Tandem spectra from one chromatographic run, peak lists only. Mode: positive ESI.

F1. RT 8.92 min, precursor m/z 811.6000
811.6041 999
639.4946 413
529.3490 349
515.3694 194
359.2556 20
319.2237 316
285.2693 25
284.2660 37
283.2627 43
195.0993 28
109.1013 36

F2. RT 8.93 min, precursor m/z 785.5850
785.5886 999
613.4797 359
529.3488 319
489.3541 178
467.3733 31
319.2237 279
109.1014 44

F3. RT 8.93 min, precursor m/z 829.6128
829.6151 999
657.5100 14
641.5097 310
594.4981 13
547.3607 84
545.3460 124
533.3767 63
531.3611 126
321.2389 96
319.2235 169
249.1092 34
227.1279 37
211.0940 51

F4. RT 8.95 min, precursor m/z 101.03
101.1077 498
101.0792 196
101.0713 999
101.0349 725

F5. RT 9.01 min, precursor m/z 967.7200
967.7181 999
949.7135 176
893.6481 78
879.6292 926
851.6077 154
841.6272 39
839.6099 136
837.5844 639
823.6047 37
727.5189 93
725.4998 88
685.4604 297
683.4595 97
671.4838 192
669.4687 108
667.4445 64
655.4895 473
653.4760 198
639.4930 147
597.3777 135
541.3525 109
349.1989 80
335.2184 292
319.2235 154
317.2091 40
310.2820 296
309.2782 515

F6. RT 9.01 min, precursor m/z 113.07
113.0713 999
100.0500 35

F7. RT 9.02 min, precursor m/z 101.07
101.1077 489
101.0793 150
101.0714 999
101.0349 662

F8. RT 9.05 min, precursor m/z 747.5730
747.5762 150
729.5596 85
659.4818 71
645.4686 100
631.4528 364
617.4376 740
561.4119 55
547.3929 50
533.3796 60
519.3628 60
515.3675 54
505.3497 255
501.3539 57
463.3015 63
461.3583 99
449.2845 76
433.3288 259
421.2545 47
411.3459 160
393.2244 62
377.2650 70
365.1923 50
337.2343 56
321.2040 130
319.2228 83
310.2816 896
309.2782 999
309.1309 126
283.2626 50
265.1417 47
253.0675 89
237.1092 142
221.1142 79
207.0988 90
181.0465 119
109.1011 51

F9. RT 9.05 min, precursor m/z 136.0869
136.0868 999
121.1011 13
121.0642 16
119.0606 62
109.0763 303
108.0891 12

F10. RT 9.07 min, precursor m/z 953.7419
953.7377 999
657.5045 294
656.4987 45
655.4896 586
319.2229 103

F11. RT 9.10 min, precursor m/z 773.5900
773.5852 265
685.5001 218
671.4830 47
657.4709 44
643.4531 999
531.3647 103
527.3654 163
459.3437 155
437.3613 116
361.1976 110
335.2183 50
207.0992 113
109.1012 43

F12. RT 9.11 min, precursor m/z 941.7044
941.7029 999
867.6245 31
853.6137 464
835.6106 266
825.5895 32
811.5723 45
765.5243 651
753.5303 39
715.5107 29
713.4893 100
701.4890 158
685.4626 204
683.4901 38
645.4675 89
643.4464 40
641.4701 30
629.4777 422
627.4537 96
613.4874 74
611.4626 93
597.3766 216
579.3643 93
557.3820 30
541.3858 327
505.3438 38
489.3571 41
377.2646 31
361.1430 26
351.2127 37
349.1970 33
335.2183 357
333.2010 41
317.2083 156
247.1300 131
209.0959 28

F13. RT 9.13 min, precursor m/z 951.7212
951.7223 999
669.4711 102
655.4898 448
653.4731 183
639.4919 53
335.2187 80
319.2235 70

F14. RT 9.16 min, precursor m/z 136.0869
136.0867 999
121.1020 17
121.0634 12
119.0606 65
109.0762 263
109.0107 22
107.0607 20

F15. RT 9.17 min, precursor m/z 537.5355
299.3050 134
282.2787 999
281.2946 211

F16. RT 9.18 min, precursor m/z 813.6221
813.6187 999
641.5102 385
535.2787 35
531.3638 174
529.3499 133
517.3848 60
515.3693 164
321.2383 100
319.2236 102
195.0996 48
109.1012 56

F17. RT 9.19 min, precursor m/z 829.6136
827.6020 763
811.6079 110
713.4967 111
699.4727 191
657.4995 134
639.4962 463
629.4748 404
613.4130 143
599.3847 137
559.3982 174
547.3603 158
545.3430 190
531.3604 172
527.3726 131
517.3508 85
515.3680 108
487.3746 365
433.2155 166
389.2316 181
377.1558 179
347.2219 171
333.2056 121
325.2376 454
319.2240 999
305.1355 123
253.0681 97
227.1277 123
207.0988 99
196.1788 67
181.0469 142
149.1321 96
109.1018 100

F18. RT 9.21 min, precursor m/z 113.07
113.1075 999
113.0904 800
113.0838 133
113.0713 465
113.0597 105

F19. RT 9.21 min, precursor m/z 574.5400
311.2940 144
283.2627 999
255.2314 133

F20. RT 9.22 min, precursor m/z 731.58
731.5771 999
643.5266 17
615.4930 242
587.4634 53
575.5070 17
559.4311 38
535.9681 11
531.3948 15
503.3689 56
475.3395 218
447.3059 49
435.3456 19
433.3277 60
411.3467 137
337.2733 16
321.2394 261
320.2280 35
319.2247 13
303.2288 14
293.2077 11
173.1169 12
135.1163 11
109.1017 35

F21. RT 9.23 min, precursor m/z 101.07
101.1077 450
101.0791 139
101.0713 999
101.0349 668

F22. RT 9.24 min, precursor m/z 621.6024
299.3042 331
282.2787 999
281.2946 302
211.0937 884

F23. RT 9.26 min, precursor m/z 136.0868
136.0868 999
119.0604 90
109.0762 329

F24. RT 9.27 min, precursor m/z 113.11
113.1075 999
113.0905 748
113.0838 156
113.0714 404
113.0598 109

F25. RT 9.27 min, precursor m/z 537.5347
299.3051 132
282.2787 999
281.2946 236

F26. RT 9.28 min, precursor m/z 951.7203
951.7233 999
933.7141 117
863.6353 914
823.5945 49
821.5934 192
711.5159 154
671.4857 102
669.4661 315
655.4901 376
653.4780 174
651.4589 50
639.4937 411
637.4738 113
581.3821 118
567.4022 80
339.2894 41
335.2180 160
333.2032 86
319.2243 145
317.2095 46
109.1016 46

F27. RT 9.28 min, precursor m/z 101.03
101.1077 422
101.0792 136
101.0714 999
101.0349 818

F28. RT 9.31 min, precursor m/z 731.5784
731.5775 999
643.5262 270
615.4908 45
603.5342 20
587.4614 19
559.4354 14
504.1740 13
503.3679 26
475.3362 43
447.3072 192
433.3289 47
411.3447 111
321.2393 316
320.2262 17
319.2254 14
303.2296 20
293.2085 19
109.1014 17

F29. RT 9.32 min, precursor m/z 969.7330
969.7339 999
951.7148 167
881.6455 421
863.6382 71
853.6135 232
839.6014 595
835.5983 59
825.6129 90
821.5902 117
779.5409 74
765.5264 269
727.5048 181
723.4830 167
709.4981 87
687.4820 173
685.4629 248
673.4924 85
671.4788 81
667.4649 82
657.5086 143
655.4922 411
641.5078 214
639.4978 148
637.4761 80
571.3625 68
567.3978 79
543.3649 69
525.3516 159
433.2607 59
337.2349 77
335.2179 224
319.2238 216
317.2093 82
312.2965 157
311.2932 193
207.0986 67

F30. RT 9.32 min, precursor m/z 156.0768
156.0792 86
139.1227 71
139.0740 293
114.0664 178
110.0715 999

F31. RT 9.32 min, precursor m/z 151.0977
151.0977 999
134.0713 118
124.0870 155
111.0794 703
110.0716 475
109.0762 84
109.0648 32
107.0859 59

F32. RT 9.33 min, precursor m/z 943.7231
943.7166 999
841.6101 109
837.6242 173
827.6005 330
813.5817 500
795.5734 108
753.5296 105
739.5106 397
725.4959 248
713.4932 76
711.4790 97
701.4949 225
687.4789 394
683.4663 301
645.4705 75
641.4611 75
631.4086 84
629.4724 266
615.4885 193
613.4010 106
611.4587 184
571.3635 106
557.3837 184
541.3840 110
533.3841 82
531.3658 86
527.3671 189
515.3688 105
499.3418 73
461.3589 196
377.2646 87
335.2180 280
319.2249 224
247.1291 80
221.1144 87
207.0989 173

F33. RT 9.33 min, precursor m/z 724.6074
619.5277 209
549.4845 63
479.3795 140
451.3402 65
431.7671 52
425.3260 77
423.3100 209
411.3465 999
409.3306 67
313.2736 50
279.2314 566
261.2215 268
251.2362 169
243.2102 90
239.2368 85
233.2262 88
211.2055 48
183.1377 84
177.1624 51
169.1216 55
163.1478 81
153.1272 315
151.1483 104
149.1322 188
149.0959 47
147.1164 49
145.0852 55
137.1323 181
135.1169 357
123.1166 311
123.0804 52
121.1015 209
111.1172 82
111.0805 46
109.1015 541
107.0861 106

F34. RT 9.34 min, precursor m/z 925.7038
925.7084 999
837.6174 164
797.5845 110
795.5858 23
685.5058 33
669.4682 307
629.4747 167
627.4632 85
613.4833 258
611.4627 32
501.3528 21
398.4218 16
335.2188 114
333.2028 58
319.2253 102
317.2075 17
312.2971 135
311.2942 188
271.1313 17
247.7542 16
226.8853 16
133.1009 13

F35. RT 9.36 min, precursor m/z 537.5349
299.3050 143
282.2786 999
281.2945 220

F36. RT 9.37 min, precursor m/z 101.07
101.1077 388
101.0792 170
101.0713 999
101.0349 698

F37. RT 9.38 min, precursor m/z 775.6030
775.5967 208
757.5917 166
673.4970 172
659.4852 640
645.4690 999
575.4257 91
561.4120 52
547.3990 43
533.3810 379
501.3520 113
477.3177 106
463.3015 44
461.3608 347
449.2874 165
439.3784 165
421.2542 168
407.2391 54
393.2231 102
389.2277 40
377.2649 157
365.1936 156
349.2340 169
337.2353 83
337.1617 146
321.2028 149
319.2242 50
309.1303 93
293.1720 105
265.1407 125
253.0677 191
240.0597 108
221.1145 149
207.0993 101
181.0470 218
127.1120 41

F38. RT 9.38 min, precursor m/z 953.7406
953.7386 999
671.4833 149
657.5046 175
655.4902 407
641.5123 74
639.4939 31
335.2187 143
321.2388 17
319.2246 56

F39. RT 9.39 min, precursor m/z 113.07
113.1074 999
113.0903 754
113.0836 110
113.0713 510
113.0598 108

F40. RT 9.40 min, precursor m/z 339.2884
339.2889 999
303.1102 33
265.2513 64
247.2424 49
163.1475 136
149.1328 205
139.1115 70
137.1322 42
135.1166 421
125.1324 29
125.0959 49
123.1167 141
121.1013 450
115.1369 30
111.1171 154
111.0801 107
109.1015 316
107.0856 206

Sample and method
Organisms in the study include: Homo sapiens, Felis catus
Mass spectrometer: qExactive
Extract: 70% methanol swab extract
Method: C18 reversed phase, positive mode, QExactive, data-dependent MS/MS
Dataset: Fermentation Festival Samples GNPS
